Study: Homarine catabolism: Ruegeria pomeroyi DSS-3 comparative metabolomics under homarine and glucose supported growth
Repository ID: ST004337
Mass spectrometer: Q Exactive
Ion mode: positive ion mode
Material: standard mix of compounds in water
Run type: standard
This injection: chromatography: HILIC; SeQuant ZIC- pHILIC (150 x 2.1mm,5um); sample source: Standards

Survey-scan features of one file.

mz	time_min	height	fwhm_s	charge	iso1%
214.0895	0.06	5.6e7	7	1	11
91.0548	0.06	1.2e6	5	-	-
74.0608	0.09	5.0e6	4	-	-
101.0714	0.09	3.6e6	6	-	-
87.0559	0.09	2.9e6	7	-	-
90.0919	0.09	2.5e6	3	-	-
88.0763	0.09	2.1e6	4	-	-
72.0815	0.09	1.5e6	4	-	-
75.0560	0.09	1.4e6	4	-	-
102.0918	0.09	1.3e6	4	-	-
114.0665	0.09	1.2e6	8	-	-
89.0352	0.09	1.1e6	4	-	-
112.0509	0.09	9.6e5	6	-	-
86.0607	0.09	9.5e5	4	-	-
100.0762	0.09	8.3e5	4	-	-
102.0554	0.09	7.9e5	3	-	-
61.0404	0.09	7.7e5	7	-	-
100.0511	0.09	6.5e5	3	-	-
93.0219	0.09	5.9e5	3	-	-
88.0512	0.09	5.0e5	16	-	-
100.0398	0.09	4.6e5	5	-	-
103.0507	0.09	4.3e5	3	-	-
76.0400	0.09	4.1e5	4	-	-
114.0553	0.09	3.6e5	3	-	-
116.0710	0.09	3.3e5	4	-	-
128.0708	0.09	2.9e5	5	-	-
97.0402	0.09	2.7e5	4	-	-
160.0969	0.09	2.4e5	6	-	-
163.0978	0.09	2.1e5	6	-	-
60.0452	0.10	9.9e6	3	1	6
84.0562	0.10	7.7e6	3	-	-
85.0403	0.10	2.2e6	4	-	-
99.0558	0.10	1.7e6	4	-	-
81.0454	0.10	7.6e5	6	-	-
123.0795	0.10	7.4e5	8	-	-
100.0874	0.10	2.4e5	6	-	-
115.0505	0.10	2.1e5	5	-	-
74.0971	0.12	5.6e7	5	-	-
100.1126	0.12	1.5e6	4	-	-
173.2014	0.12	5.3e5	4	-	-
